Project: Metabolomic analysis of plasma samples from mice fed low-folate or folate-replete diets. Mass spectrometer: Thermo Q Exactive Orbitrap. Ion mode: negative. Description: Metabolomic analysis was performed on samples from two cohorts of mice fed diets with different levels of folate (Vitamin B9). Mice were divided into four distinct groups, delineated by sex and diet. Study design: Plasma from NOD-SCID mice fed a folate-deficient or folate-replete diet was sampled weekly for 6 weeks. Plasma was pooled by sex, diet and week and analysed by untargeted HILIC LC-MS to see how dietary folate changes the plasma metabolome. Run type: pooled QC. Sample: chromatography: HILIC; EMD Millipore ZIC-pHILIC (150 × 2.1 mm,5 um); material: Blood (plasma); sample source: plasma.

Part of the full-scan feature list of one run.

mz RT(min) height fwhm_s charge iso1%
342.229 1.79 9.0e5 11 1 19
221.155 1.79 7.7e5 10 - -
522.357 1.79 5.9e5 21 1 26
367.286 1.79 5.3e5 11 - -
628.329 1.81 5.1e6 20 - -
585.362 1.81 3.8e6 23 1 21
437.269 1.81 3.2e6 22 - -
223.171 1.81 2.5e6 11 1 18
524.279 1.81 1.8e6 18 1 36
239.166 1.81 1.6e6 10 1 14
241.182 1.81 1.4e6 11 1 20
463.284 1.81 8.4e5 18 - -
293.176 1.81 8.3e5 33 1 25
607.347 1.81 7.8e5 20 - -
329.170 1.81 7.3e5 14 2 44
385.224 1.81 6.8e5 13 1 26
213.186 1.81 6.4e5 9 - -
501.282 1.81 5.8e5 18 - -
483.253 1.81 5.3e5 16 - -
197.155 1.83 1.0e6 9 1 16
195.139 1.83 9.8e5 9 - -
314.271 1.83 8.0e5 16 1 21
185.155 1.85 1.5e6 9 1 12
480.311 1.85 1.2e6 21 1 26
579.392 1.85 8.2e5 17 1 32
461.268 1.85 7.3e5 17 - -
243.197 1.85 7.1e5 10 - -
193.091 1.85 6.4e5 8 - -
89.025 1.85 5.3e5 49 - -
251.166 1.85 4.9e5 10 - -
315.255 1.85 4.7e5 13 - -
584.359 1.87 1.3e7 23 - -
582.344 1.87 1.1e7 22 1 30
604.327 1.87 9.2e6 21 1 31
433.237 1.87 6.7e6 20 1 25
435.253 1.87 4.7e6 21 1 27
606.343 1.87 2.4e6 20 - -
500.279 1.87 2.1e6 17 - -
459.253 1.87 1.8e6 21 - -
629.332 1.87 1.7e6 22 - -
518.326 1.87 1.2e6 21 - -
460.259 1.87 1.0e6 18 - -
478.295 1.87 9.6e5 16 - -
183.139 1.87 9.2e5 8 - -
213.150 1.87 8.9e5 9 - -
438.272 1.87 7.4e5 22 - -
619.292 1.87 7.2e5 14 1 39
602.312 1.87 6.7e5 17 1 31
312.255 1.87 5.8e5 11 - -
542.326 1.87 5.6e5 21 - -
152.996 1.87 5.4e5 22 - -
570.343 1.87 4.8e5 18 1 28
556.328 1.89 3.4e7 21 1 28
580.328 1.89 2.8e7 20 1 29
476.279 1.89 1.8e6 18 1 30
410.240 1.89 1.7e6 21 - -
452.279 1.89 1.6e6 20 1 25
457.237 1.89 1.5e6 21 1 27
494.326 1.89 1.5e6 21 - -
193.124 1.89 8.8e5 8 - -
180.019 1.89 5.0e5 17 - -
253.145 1.91 1.1e6 13 - -
226.145 1.91 8.7e5 8 - -
313.239 1.91 6.9e5 14 - -
185.119 1.91 6.7e5 9 - -
157.124 1.93 1.7e7 8 1 10
171.139 1.93 8.6e6 12 1 11
169.124 1.93 2.2e6 9 1 10
165.041 1.93 1.8e6 8 - -
270.208 1.93 7.7e5 9 1 18
464.278 1.93 5.9e5 22 - -
359.191 1.93 5.8e5 10 1 26
230.997 1.95 2.7e7 7 1 9
409.237 1.95 8.6e6 22 - -
151.040 1.95 2.4e6 7 1 9
558.334 1.95 2.0e6 20 - -
143.108 1.95 1.4e6 3 - -
554.312 1.95 1.2e6 18 - -
498.290 1.95 1.2e6 14 1 30
167.108 1.95 9.2e5 9 - -
222.114 1.96 4.8e5 9 - -
165.092 1.98 3.9e6 7 1 12
321.045 1.98 3.5e6 9 1 19
221.082 1.98 6.1e5 7 - -
143.108 2.02 1.2e7 7 1 8
245.049 2.02 1.2e6 8 1 12
155.108 2.02 1.0e6 8 - -
199.008 2.02 5.9e5 8 - -
311.223 2.04 6.2e5 9 1 18
375.186 2.04 5.1e5 8 - -
200.130 2.06 1.7e6 7 1 12
307.065 2.06 7.1e5 13 1 16
242.177 2.08 2.4e7 7 1 14
198.114 2.08 2.4e6 7 1 11
309.208 2.08 5.2e5 8 1 19
129.092 2.12 1.4e7 6 1 7
391.286 2.12 1.3e6 9 1 29
302.027 2.12 1.3e6 7 1 11
514.285 2.14 3.5e6 9 1 30
171.103 2.14 1.5e6 7 1 10
